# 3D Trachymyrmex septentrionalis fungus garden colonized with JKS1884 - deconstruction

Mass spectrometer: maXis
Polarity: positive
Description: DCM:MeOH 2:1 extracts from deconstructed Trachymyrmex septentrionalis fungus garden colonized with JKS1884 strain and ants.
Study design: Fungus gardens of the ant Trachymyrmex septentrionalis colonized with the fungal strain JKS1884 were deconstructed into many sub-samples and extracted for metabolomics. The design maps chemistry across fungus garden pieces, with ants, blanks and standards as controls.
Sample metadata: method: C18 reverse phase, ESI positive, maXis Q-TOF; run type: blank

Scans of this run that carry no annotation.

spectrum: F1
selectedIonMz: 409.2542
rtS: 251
      Mass  intensity
---------------------
  409.2571        999
  203.1008         78
  393.2044         72
  299.1216         65
  407.2413         60
  111.0720         55
  171.0583         53
  104.0686         50
  179.1029         50
  350.2095         50
  178.0673         47
  202.1138         46
  281.1411         45
  127.0299         44
  265.1459         44
  198.1849         43
  198.1265         41
  191.1508         41

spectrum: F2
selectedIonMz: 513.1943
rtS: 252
      Mass  intensity
---------------------
  513.1940        999
  341.1201        535
  367.1390        303
  173.0833        198
  511.2839         99
  511.3159         97
  195.0548         78
  342.1286         75
  343.1284         61
  368.1361         59
  313.1780         51
  155.0771         50
  319.1861         43
  217.1199         41
  171.0575         39
  202.1017         39
  263.1570         39
  261.0582         38

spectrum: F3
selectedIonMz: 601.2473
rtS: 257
      Mass  intensity
---------------------
  601.2469        999
  385.1467        477
  411.1602        284
  213.0717        120
  217.1034         91
  239.0888         75
  429.1769         74
  155.0721         70
  386.1562         63
  455.1864         44
  273.0181         34
  223.1044         28
  599.3379         25
  156.0775         23
  181.0967         22
  233.0164         22
  333.0204         22
  154.9991         21

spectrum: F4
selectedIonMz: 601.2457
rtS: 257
      Mass  intensity
---------------------
  601.2477        999
  385.1475        409
  411.1630        187
  155.0694         83
  429.1729         75
  412.1626         71
  213.0709         63
  283.1135         59
  257.1035         59
  455.1790         57
  111.0820         46
  341.1187         46
  483.0302         41
  387.1537         40
  430.1727         39
  153.0562         37
  249.1148         36
  199.0986         34

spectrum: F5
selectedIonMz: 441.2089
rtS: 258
      Mass  intensity
---------------------
  441.2102        999
  334.1464         78
  221.0456         76
  288.1496         76
  351.2121         71
  260.1324         70
  169.0364         69
  314.1545         69
  111.0838         66
  209.0790         64
  185.0842         61
  223.1080         61
  271.0268         61
  178.0684         60
  305.0283         60
  137.0950         59
  164.1151         59
  145.0300         58

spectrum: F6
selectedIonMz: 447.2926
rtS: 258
      Mass  intensity
---------------------
  447.2914        999
  445.2729        330
  187.0779         63
  135.0892         58
  107.0350         47
  137.0497         47
  411.0117         43
  277.1365         42
  407.0702         42
  270.1516         41
  211.0242         40
  313.1587         39
  245.0812         38
  223.1100         38
  252.1297         37
  265.0946         37
  278.2201         37
  211.0789         36

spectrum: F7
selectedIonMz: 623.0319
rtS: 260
      Mass  intensity
---------------------
  540.0058        999
  623.0321        934
  477.9892        400
  558.0167        344
  475.9938        227
  393.9706        226
  455.9874        187
  415.9732        149
  413.9771        144
  541.0098        128
  331.9539        119
  351.9599         96
  457.9837         67
  289.9411         64
  291.9388         48
  478.9876         45
  559.0198         44
  353.9541         43

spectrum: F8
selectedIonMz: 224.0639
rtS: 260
      Mass  intensity
---------------------
  207.0326        999
  209.0148        618
  191.0026        538
  149.0238        465
  167.9938        384
  169.0356        286
  208.0314        271
  210.0085        245
  121.0278        229
  214.9922        154
  166.9896        144
  192.9964        139
  213.0088        126
  171.0320        122
  177.1435        113
  192.0120        113
  194.9923        113
  189.0387        110

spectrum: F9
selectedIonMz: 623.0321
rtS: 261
      Mass  intensity
---------------------
  540.0059        999
  623.0323        888
  477.9889        395
  558.0170        322
  393.9698        247
  475.9926        229
  455.9863        195
  413.9754        155
  415.9724        146
  331.9540        122
  541.0084        111
  351.9604        101
  457.9823         74
  289.9425         70
  353.9554         53
  373.9636         53
  269.9360         50
  559.0182         45

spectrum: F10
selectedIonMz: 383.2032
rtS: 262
      Mass  intensity
---------------------
  383.2022        999
  111.0845        153
  207.1331         92
  251.1185         89
  191.1132         85
  193.0431         74
  202.1049         72
  291.0352         72
  122.0863         71
  147.0120         71
  381.2377         68
  295.1899         66
  121.0963         64
  202.0812         63
  203.1071         62
  173.0581         61
  220.1241         61
  237.0869         61

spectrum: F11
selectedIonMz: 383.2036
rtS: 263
      Mass  intensity
---------------------
  383.2023        999
  381.2347        229
  111.0817        108
  102.0932        105
  225.0923         98
  145.0500         88
  295.1470         77
  202.1018         73
  366.1715         71
  243.0844         68
  319.9950         68
  214.1230         67
  201.0434         65
  164.1150         64
  279.0991         64
  178.8346         63
  190.9657         63
  223.1489         63

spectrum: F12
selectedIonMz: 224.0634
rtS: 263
      Mass  intensity
---------------------
  209.0141        999
  207.0331        884
  149.0214        546
  191.0004        543
  210.0098        322
  121.0273        245
  166.9875        232
  208.0313        184
  169.0378        180
  211.0168        167
  167.0342        155
  167.9911        142
  192.0041        123
  176.9858        107
  195.1046         99
  182.9955         98
  130.0722         91
  143.0865         89

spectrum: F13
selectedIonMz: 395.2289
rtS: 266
      Mass  intensity
---------------------
  259.1668        999
  237.1442        962
  393.2141        628
  202.1025        564
  363.1204        564
  245.1486        521
  377.2054        457
  203.1031        446
  379.3119        441
  191.1077        435
  153.0531        430
  149.0983        424
  239.1842        419
  251.0937        392
  379.2368        392
  158.0317        381
  159.0786        381
  175.0622        376

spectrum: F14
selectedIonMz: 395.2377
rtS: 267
      Mass  intensity
---------------------
  395.2378        999
  259.1661         66
  201.0868         31
  327.0578         30
  203.1119         29
  143.0675         27
  260.1803         26
  379.3200         25
  298.0135         25
  361.9857         22
  393.1781         21
  202.1019         20
   99.0502         18
  288.0434         18
  379.2321         18
  213.0958         18
  279.1593         17
  335.1717         17

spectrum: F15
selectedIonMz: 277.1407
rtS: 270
      Mass  intensity
---------------------
  219.0571        999
  201.0469        234
  173.0520         56
  220.0610         51
  202.1034         46
  185.2220         44
  277.1393         42

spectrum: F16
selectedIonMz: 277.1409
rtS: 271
      Mass  intensity
---------------------
  219.0568        999
  201.0461        231
  277.1392         69
  173.0516         66
  220.0594         66
  149.0208         51

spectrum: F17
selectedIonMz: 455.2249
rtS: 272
      Mass  intensity
---------------------
  455.2270        999
  453.2260        143
  123.0787        114
  111.0812         99
  381.1154         86
  452.2361         79
  267.1185         72
  233.0327         71
  202.1057         70
  227.0603         70
  137.0615         68
  352.2902         67
  145.1019         66
  176.0245         66
  392.2054         63
  116.0221         61
  251.9993         59
  378.1741         59

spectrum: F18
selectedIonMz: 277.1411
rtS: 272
      Mass  intensity
---------------------
  219.0572        999
  201.0477        243
  277.1404         55
  220.0624         51
  149.0204         49
  173.0517         48
  183.0341         40

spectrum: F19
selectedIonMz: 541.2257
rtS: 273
      Mass  intensity
---------------------
  541.2275        999
  369.1508        505
  395.1613        109
  173.0869        105
  370.1496         98
  333.1617         81
  250.1747         66
  197.0745         58
  247.0830         55
  279.0278         53
  279.0124         52
  208.0903         46
  223.1032         46
  341.1082         46
  159.0196         44
  205.0575         44
  375.1713         44
  289.1445         44

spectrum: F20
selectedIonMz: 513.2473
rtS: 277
      Mass  intensity
---------------------
  513.2459        999
  511.2851        199
  111.0829         72
  197.0809         59
  277.1378         54
  511.1797         48
   97.0681         40
  231.0204         40
  109.0441         38
  305.1356         38
  225.0310         36
  111.0014         35
  210.1216         35
  227.1292         34
  155.0105         33
  319.0764         33
  361.0381         33
  411.2679         33

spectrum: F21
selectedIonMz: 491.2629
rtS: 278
      Mass  intensity
---------------------
  135.0821        999
  209.1182        467
  173.0969        351
  277.1373        258
  191.1010        146
  210.1241        140
  133.0689        131
  115.0773        130
  205.0858         91
  324.1765         91
  278.1389         87
  241.0461         85
  331.0322         82
  273.1038         81
  254.1167         80
  245.1416         78
  235.1698         77
  143.0238         74

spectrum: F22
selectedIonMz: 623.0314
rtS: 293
      Mass  intensity
---------------------
  540.0063        999
  623.0319        924
  477.9890        384
  558.0164        326
  393.9706        240
  475.9929        217
  455.9871        192
  413.9765        143
  415.9710        129
  331.9548        117
  541.0082        109
  351.9600         78
  289.9424         68
  457.9829         63
  478.9891         50
  287.9468         48
  353.9549         45
  329.9568         42

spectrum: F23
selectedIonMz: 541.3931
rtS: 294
      Mass  intensity
---------------------
  230.2474        999
  117.0930        228
  333.1652        176
  231.2502        108
  193.0470        101
  203.0445        100
  165.0515         97
  274.2711         95
  209.0928         91
  356.0099         85
  243.0956         82
  453.0332         82
  177.1044         79
  355.0382         77
  284.2551         76
  143.0733         72
  279.1195         72
  411.0638         72

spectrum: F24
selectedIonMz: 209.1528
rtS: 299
      Mass  intensity
---------------------
  209.1524        999
  194.1346        394
  179.1066        282
  207.1391        177
  153.0896        172
  153.0720        120
  149.0947        112
  151.0745        112
  167.1098         99
  152.0661         84
  151.0446         78
  119.0907         73
  123.1265         65
  183.0360         65
  121.1107         64
  122.0725         60
  171.1101         60
  106.0755         59

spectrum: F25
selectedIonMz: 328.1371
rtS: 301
      Mass  intensity
---------------------
  163.0330        999
  239.1109        516
  164.0391        431
  315.1859        302
  174.1293        129
  237.1121        123
  328.1370        116
  276.1707        107
   98.9844        102
  165.0445         96
  171.0137         83
  316.1920         70
  136.0234         61
  209.1236         61
  160.1150         57
  158.0958         57
  240.1091         56
  193.1586         54

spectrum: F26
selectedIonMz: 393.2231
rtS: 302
      Mass  intensity
---------------------
  393.2224        999
  375.1607        211
  169.0280        144
  251.0324        108
  196.0132        107
  164.0413        106
  199.1198        105
  159.1178        104
  319.1312        104
  303.1058        102
  329.2409        100
  249.0791         95
  287.1148         85
  273.0939         81
  106.0690         76
  152.1122         76
  359.0999         76
  248.1714         75

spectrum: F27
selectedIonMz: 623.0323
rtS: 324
      Mass  intensity
---------------------
  540.0057        999
  623.0320        958
  477.9883        396
  558.0175        328
  475.9928        231
  393.9694        223
  455.9865        194
  413.9753        147
  415.9724        136
  331.9532        124
  541.0083        123
  351.9605         83
  457.9823         70
  289.9434         64
  329.9561         43
  353.9550         43
  269.9372         42
  395.9662         42

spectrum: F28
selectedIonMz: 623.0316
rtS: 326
      Mass  intensity
---------------------
  623.0322        999
  540.0056        972
  477.9892        407
  558.0161        345
  393.9692        227
  475.9933        216
  455.9881        206
  413.9769        144
  415.9716        137
  541.0101        118
  331.9527        109
  351.9602         77
  457.9824         65
  289.9418         63
  353.9547         56
  559.0194         50
  478.9882         48
  269.9367         43

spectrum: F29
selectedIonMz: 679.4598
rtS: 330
      Mass  intensity
---------------------
  679.4597        999
  367.2075         47
  339.2526         36
  337.1065         25
  363.2191         21
  165.0165         16
  381.2422         15
  337.2376         15
  333.2043         15
  319.2245         14
  364.2499         14
  367.2555         13
  383.2629         13
  225.1165         12
  366.2598         12
  318.3038         11
  335.2216         11
  293.1390         11

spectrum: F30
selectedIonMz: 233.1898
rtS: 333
      Mass  intensity
---------------------
  217.1573        999
  233.1885        924
  218.1633        155
  201.1279        118
  161.0951         95
  133.0686         91
  187.1082         66
  159.1192         62
  168.9854         60
  159.0871         60
  133.1055         47
  172.0984         46
  202.1342         42
  203.1388         42
  186.1047         41
  146.1142         36
  119.0864         36
  147.0857         35

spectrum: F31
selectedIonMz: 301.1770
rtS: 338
      Mass  intensity
---------------------
  282.2789        999
  299.2208        615
  283.2823        239
  301.1789        212
  109.1033        129
  285.0288        116
  104.0732         99
  284.2957         90
  100.0796         85
  175.1467         82
  297.0953         82
  283.0426         72
   95.0862         72
  259.1258         59
  107.0836         53
  261.0712         51
  227.0441         50
  131.0774         48

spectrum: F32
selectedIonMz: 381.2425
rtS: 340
      Mass  intensity
---------------------
  381.2425        999
  379.2209        126
  379.2843        113
  167.0231         76
  354.1395         75
  111.0416         72
  227.0710         71
  241.1193         70
   95.0909         66
  225.1716         66
  247.2034         66
  250.1672         66
  319.1885         66
  363.2686         65
  127.1152         65
  101.0601         63
  272.1392         63
  355.0179         63

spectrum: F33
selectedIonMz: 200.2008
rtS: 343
      Mass  intensity
---------------------
  200.1991        999
  131.0886        135
  155.0837        102
  158.1031        100
  183.1951         90
  133.1035         76
  159.1166         76
  142.0696         72
   95.0860         68
  145.0719         68
  108.0937         61

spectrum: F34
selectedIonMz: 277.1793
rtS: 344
      Mass  intensity
---------------------
  147.0443        999
  219.1727        249
  203.1073        154
  119.0518        122
  196.0597        104
  165.0567         94
  148.0468         68
  163.1133         51
  220.1788         43
  221.1156         33

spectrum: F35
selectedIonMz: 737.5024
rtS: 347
      Mass  intensity
---------------------
  737.5021        999
  381.2421         51
  699.0805         18
  307.1923         17
  413.2303         16
  371.1724         16
  735.4587         16
  363.2151         15
  189.0145         15
  735.1170         15
  229.0266         15
  318.3271         14
  501.0450         14
  421.2748         13
  200.1171         13
  735.5188         13
  506.0652         13
  166.0619         12

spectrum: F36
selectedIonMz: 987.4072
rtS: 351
      Mass  intensity
---------------------
  987.4059        999
  539.2096        256
  557.2198        176
  453.1797        124
  367.1349        108
  712.2857        102
  471.1862         99
  729.2943         98
  643.2507         93
  711.2899         86
  901.3695         76
  281.1014         62
  884.3724         61
  240.0922         60
  259.1136         53
  234.1520         49
  643.2931         48
  331.2196         46

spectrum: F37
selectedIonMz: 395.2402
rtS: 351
      Mass  intensity
---------------------
  379.3139        999
  395.2415        448
  380.3123        173
  393.2598        105
  109.0998         71
  321.3258         56
  151.0750         50
  255.2345         47
  379.2528         47
  193.1514         45
  377.3416         43
  145.0416         42
  227.1165         39
  219.1801         38
  277.1475         37
  382.1197         37
  245.1055         36
  313.2910         36

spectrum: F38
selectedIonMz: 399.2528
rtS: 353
      Mass  intensity
---------------------
  379.3134        999
  380.3153        346
  381.3059        117
  397.3251        105
  321.3169         64
  109.1003         60
  168.0687         58
  269.1507         47
  125.0225         45
  101.0594         42
  197.1006         40
  135.0586         39
  213.0913         39
  143.0731         39
  147.1198         39
  211.0970         38
  123.1182         38
  213.1605         38

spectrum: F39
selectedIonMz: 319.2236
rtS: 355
      Mass  intensity
---------------------
  319.2227        999
  259.1695        364
  123.0834        134
  189.1263        118
  271.1606         97
  246.1285         96
  203.1095         90
  146.0697         84
  265.1761         84
  261.1080         82
  155.0206         80
  175.1402         78
  155.0826         77
  173.0920         77
  123.1138         76
  238.1331         76
  151.0801         75
  246.1607         75

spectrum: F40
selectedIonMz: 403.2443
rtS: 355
      Mass  intensity
---------------------
  401.2868        999
  403.2437        882
  297.2965        499
  298.2962        210
  401.2458        185
  298.3152        158
  296.2930        119
  225.0408        109
  183.0688         98
  171.0130         82
  229.0003         80
  175.1317         79
  112.0985         74
  106.0907         71
  149.0362         71
  205.0789         71
  264.1509         71
  320.1392         71

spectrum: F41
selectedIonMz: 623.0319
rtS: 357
      Mass  intensity
---------------------
  540.0060        999
  623.0321        920
  477.9884        396
  558.0168        322
  393.9703        243
  475.9934        211
  455.9865        204
  413.9763        155
  415.9718        148
  541.0083        127
  331.9530        124
  351.9596         94
  457.9824         60
  289.9419         57
  478.9868         51
  373.9641         49
  395.9672         49
  353.9558         47

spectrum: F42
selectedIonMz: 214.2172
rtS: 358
      Mass  intensity
---------------------
  214.2172        999
  158.0698        111
  165.0770         77
  186.9944         71
  197.1192         71
  121.1034         70
  144.1236         68
  188.9762         63
  205.1539         63
  185.0936         62
  158.1047         60
  154.9682         56
  183.1262         56
  195.1011         55
  153.1311         54
  196.1121         54
  116.1034         53
  166.0869         52

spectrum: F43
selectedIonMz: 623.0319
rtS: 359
      Mass  intensity
---------------------
  540.0057        999
  623.0328        975
  477.9891        416
  558.0164        344
  393.9699        254
  475.9939        244
  455.9866        227
  413.9761        178
  415.9720        146
  331.9545        131
  541.0091        128
  351.9612         98
  289.9432         82
  457.9843         81
  353.9557         58
  291.9378         50
  373.9635         48
  333.9491         47

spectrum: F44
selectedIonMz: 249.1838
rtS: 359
      Mass  intensity
---------------------
  193.1225        999
  137.0585        306
  249.1863        256
  194.1274        132
  221.1955         76
  175.1102         55
  129.0710         37
  179.0797         34
  107.0851         31

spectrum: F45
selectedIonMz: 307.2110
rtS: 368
      Mass  intensity
---------------------
  171.0137        999
  155.0188        367
  293.1765        233
  305.2857        132
  305.1104         97
  156.9976         92
  109.1039         86
  235.0918         85
  153.0039         83
  271.2105         66
  143.0873         65
  172.0149         63
  223.1648         63
  203.0741         61
  107.0843         60
  291.1562         59
  145.0520         58
  209.1194         57

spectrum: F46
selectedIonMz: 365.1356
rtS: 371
      Mass  intensity
---------------------
  365.1365        999
  363.2488         90
  363.2815         87
  247.0091         83
  145.0462         82
  185.0303         76
  104.0500         72
  117.0702         71
  285.2793         70
  275.1433         66
  125.1332         64
  108.0406         63
  219.1139         61
  202.0996         60
  243.0760         60
  217.1242         59
  155.0650         58
  249.1559         58

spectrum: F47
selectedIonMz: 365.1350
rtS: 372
      Mass  intensity
---------------------
  365.1339        999
  145.0512        126
  105.0304        106
  243.0991        105
  232.9976         93
  165.0484         90
  247.0096         87
  345.1827         80
  149.0303         73
  148.0840         71
  199.1792         66
  233.0783         63
  263.1564         62
  102.0902         60
  363.2297         58
  133.1064         57
  335.1382         57
  241.2018         56

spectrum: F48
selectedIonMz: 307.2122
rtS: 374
      Mass  intensity
---------------------
  171.0148        999
  305.2873        155
  155.0216        140
  173.0130        118
  172.0155         97
  137.0103         76
  161.1418         67
  192.1015         61
  157.0138         54
  153.0081         53
  239.1179         52
  164.0358         51
  199.0835         50
  199.1180         50
  153.1326         49
  245.1565         46
  140.0228         46
  179.0917         46

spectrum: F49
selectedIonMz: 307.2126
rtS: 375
      Mass  intensity
---------------------
  171.0139        999
  155.0197        243
  305.2850        217
  239.1146         93
  172.0111         91
  173.0080         77
  139.0250         76
  153.0019         76
  149.1015         71
  145.0648         70
  149.1324         55
  305.1729         54
  137.0652         53
  197.0469         50
  154.0948         46
  173.1036         46
  168.9803         45
  189.0960         45

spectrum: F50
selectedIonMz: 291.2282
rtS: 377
      Mass  intensity
---------------------
  171.0147        999
  291.2275        578
  157.0017        156
  149.0210        148
  155.0220        125
  173.0131         82
  172.0206         71
  174.0142         65
  121.0132         65
  235.1640         54
  209.1159         53
  202.1041         51
  225.0453         50
  102.0928         46
  156.0247         46
  152.9992         45
  177.0992         41
  279.1442         40

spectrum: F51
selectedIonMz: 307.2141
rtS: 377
      Mass  intensity
---------------------
  171.0127        999
  155.0246        331
  173.0096        194
  172.0165        135
  305.2861        132
  107.0875        119
  239.1103        105
  190.0259         83
  109.1032         70
  138.0139         69
  156.9955         68
  223.1277         66
  177.1281         62
  121.0299         61
  122.0158         59
  169.1182         59
  161.0724         56
  156.0197         54

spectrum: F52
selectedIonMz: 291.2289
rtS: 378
      Mass  intensity
---------------------
  171.0144        999
  291.2290        690
  155.0202        352
  172.0146        185
  149.0232        127
  173.0098        113
  227.0179         92
  153.0025         88
  156.9996         83
  109.1052         65
  137.0080         65
  121.0156         64
  191.0989         61
  165.0464         59
  202.1037         58
  156.0225         55
  209.1140         52
  193.0732         49

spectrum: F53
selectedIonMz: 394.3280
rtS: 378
      Mass  intensity
---------------------
  394.3264        999
  228.0430        104
  109.1020        103
  155.0127         97
  251.2367         81
  392.3179         81
   95.0787         75
  185.1254         60
  163.0742         57
  351.1869         55
  198.0882         54
  227.0388         54
  281.1216         54
  177.0883         52
  190.0928         51
  227.0677         51
  172.1151         50
  226.0486         50

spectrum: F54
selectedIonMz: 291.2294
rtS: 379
      Mass  intensity
---------------------
  171.0142        999
  155.0210        392
  172.0148        356
  173.0125        200
  291.2335        154
  211.0254        121
  156.0225        102
  121.0169         87
  157.0027         76
  191.1079         72
  202.1098         68
  225.0416         67
  227.0118         67
  153.0031         56
  164.0370         55
  228.0251         51
  117.0736         49
  163.0359         45

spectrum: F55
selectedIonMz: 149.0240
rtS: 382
      Mass  intensity
---------------------
  121.0288        999
  149.0220        717
  122.0333        242
  111.0482        138
  108.0734         88
  136.0798         63
  120.0466         54

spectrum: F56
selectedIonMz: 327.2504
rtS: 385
      Mass  intensity
---------------------
  327.2495        999
  310.3097        513
  161.0966        163
  311.3141        120
  171.0145         67
  162.0983         42
  135.0443         36
  225.0469         21

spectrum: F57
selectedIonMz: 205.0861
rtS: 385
      Mass  intensity
---------------------
  190.9986        999
  191.1468        661
  149.1374        510
  203.0587        422
  172.9898        398
  185.1413        351
  169.0320        344
  171.0079        324
  160.9693        317
  196.9743        314
  100.9764        287
  121.0308        246
  151.0290        236
  147.0914        219
  152.9741        219
  152.9998        219
  123.0778        216
  149.0210        213

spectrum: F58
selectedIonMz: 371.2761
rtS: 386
      Mass  intensity
---------------------
  371.2761        999
  283.2634        286
  285.0112        221
  299.0599         74
  303.0193         64
  268.9772         57
  267.0014         45
  287.0094         41
  109.0979         38
  286.0111         32
  310.3128         24
  283.0255         21
  300.0609         21
  355.0674         18
  202.1048         17
  311.3083         17
  268.0024         17
  305.0080         16

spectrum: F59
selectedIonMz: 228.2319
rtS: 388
      Mass  intensity
---------------------
  228.2309        999
  102.0946         86
  154.0656         84
   95.0867         64
  144.1387         62
  156.0590         59
  226.2225         57
  146.0731         56
  160.0857         54
  109.0766         53
  114.1358         53
  130.1175         51
  141.0736         48
  152.9918         48
  212.2467         45
  214.1257         43
  105.0326         43
  100.9539         41

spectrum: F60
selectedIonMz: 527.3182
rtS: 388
      Mass  intensity
---------------------
  527.3159        999
  211.1321        924
  381.2617        756
  357.1886        582
  187.0579        232
  382.2653        169
  358.1930        145
  169.0479        113
  212.1425         94
  131.0924         79
  161.1356         76
  228.2335         70
  213.1351         65
  525.4706         62
  525.2767         60
  342.9924         57
  288.1659         54
  125.1301         54

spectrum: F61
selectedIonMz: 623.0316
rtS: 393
      Mass  intensity
---------------------
  540.0063        999
  623.0319        956
  477.9885        402
  558.0167        337
  475.9931        236
  393.9695        235
  455.9868        185
  415.9718        148
  413.9763        141
  331.9532        123
  541.0087        101
  289.9420         77
  351.9583         75
  457.9819         61
  287.9459         50
  395.9679         45
  333.9478         44
  373.9642         41

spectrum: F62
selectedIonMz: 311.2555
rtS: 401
      Mass  intensity
---------------------
  309.3246        999
  311.2537        823
  239.0926        313
  224.0695        137
  240.0943         90
   95.0887         73
  172.0221         72
  121.1034         69
  147.0848         59
  148.0880         59
  268.2969         54
  171.0134         49
  167.9967         48
  293.2551         47
  173.0124         46
  221.1894         46
  309.2350         45
  225.0727         42

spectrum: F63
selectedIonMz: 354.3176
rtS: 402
      Mass  intensity
---------------------
  117.0741        999
  131.0897        482
  115.0603        280
  313.2880        207
  135.0863        199
   97.0464        171
  149.0988        164
  161.0971        154
  314.2937        143
  113.0811        135
  127.0970        133
  101.0428        129
  331.2993        117
   99.0652        116
  123.1154        116
  153.1080        113
  103.0569        107
  145.1069        105

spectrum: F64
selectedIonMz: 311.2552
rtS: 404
      Mass  intensity
---------------------
  311.2540        999
  309.3242        570
  173.0094         68
   95.0877         57
  172.0151         48
  205.1254         35
  119.9982         31
  111.0840         30
  309.2580         30
  117.0720         30
  177.1618         29
  309.2188         29
  172.0930         29
  202.1158         28
  212.0760         26
   97.0441         26
  123.0799         25
  164.1563         23

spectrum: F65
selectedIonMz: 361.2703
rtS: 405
      Mass  intensity
---------------------
  361.2686        999
  109.1037        104
  251.2372         93
  129.0693         93
  131.0870         91
  359.3710         76
  166.9856         72
  342.2546         70
  214.1698         69
  337.2031         69
  325.2455         68
  327.2655         66
  213.1275         65
  358.3708         65
  203.1171         63
  276.2086         61
  193.1621         57
  313.2325         57

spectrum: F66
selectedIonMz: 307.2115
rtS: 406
      Mass  intensity
---------------------
  171.0136        999
  155.0184        173
  172.0169        118
  305.2468        103
  157.0167         59
  133.1059         52
  239.1116         50
  173.0310         49
  111.1191         46
  137.0097         42
  189.0264         39
  221.1509         39
  172.9981         38
  121.0168         34
  223.1168         33
  156.0228         31
  135.1201         31
  305.3020         31

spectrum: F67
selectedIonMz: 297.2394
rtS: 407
      Mass  intensity
---------------------
  297.2394        999
  107.0899        145
   95.0886        129
  266.9944        114
  198.1871        109
  283.0278         94
  199.1889         91
  161.1363         88
  123.1147         86
  155.1428         81
  135.1135         71
  180.1398         66
  279.2238         66
  182.0766         64
   97.1009         61
  121.1041         57
  198.2143         55
  282.2777         55

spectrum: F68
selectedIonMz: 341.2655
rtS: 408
      Mass  intensity
---------------------
  341.2616        999
   97.0055        124
  219.1022         91
  177.1691         86
  119.0862         81
  121.1034         81
  105.0717         79
  324.2382         70
  121.0861         69
  255.1901         69
   97.0663         68
  237.1210         67
  237.0833         66
  157.1013         65
  124.1198         63
  165.0438         62
  259.0429         62
  282.2794         62

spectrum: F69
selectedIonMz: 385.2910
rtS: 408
      Mass  intensity
---------------------
  385.2871        999
  299.1716         87
   97.1068         72
  324.3238         71
  383.3415         61
  347.2095         59
  383.2733         52
  383.2241         51
  125.1346         47
  353.1941         46
  186.1122         46
  129.0712         45
  138.0966         45
  255.1835         44
  151.1449         43
  241.1765         42
  121.0697         41
  255.1407         41

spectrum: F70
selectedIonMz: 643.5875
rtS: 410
      Mass  intensity
---------------------
  171.0139        999
  155.0200        329
  391.3048        263
  172.0153        161
  173.0109        125
  392.3041         94
  643.5795         73
  157.0001         64
  137.0083         61
  153.0029         58
  121.0161         56
  189.0244         45
  389.2886         43
  139.0245         41
  156.0211         33
  641.4139         31

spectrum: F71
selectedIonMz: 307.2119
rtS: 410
      Mass  intensity
---------------------
  171.0141        999
  155.0201        159
  172.0141        111
  137.0116         84
  121.0132         61
  173.0082         55
  223.1193         54
  239.1176         51
  305.2404         45
  153.0057         39
  156.0212         38
  189.0250         36
  305.3005         35
  233.1519         31

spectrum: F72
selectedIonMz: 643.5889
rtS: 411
      Mass  intensity
---------------------
  171.0142        999
  155.0196        348
  391.3047        237
  173.0115        109
  392.3051        107
  172.0150         80
  643.5917         61
  153.0054         54
  137.0084         48
  408.2979         43
  121.0151         40
  259.1673         36
  407.2943         35
  367.2609         35
  189.0251         31
  156.0205         31
  347.2485         31

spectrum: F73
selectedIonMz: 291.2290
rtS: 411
      Mass  intensity
---------------------
  171.0148        999
  155.0200        290
  172.0132        184
  156.0187         95
  173.0105         69
  156.9964         68
  153.0048         61
  172.9957         57
  121.0157         56
  163.0322         36
  191.1786         32

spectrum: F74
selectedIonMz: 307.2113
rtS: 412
      Mass  intensity
---------------------
  171.0146        999
  155.0200        238
  172.0163        111
  121.0135         75
  173.0154         73
  137.0094         62
  305.2434         59
  153.0062         53
  223.1131         37
  157.0016         33
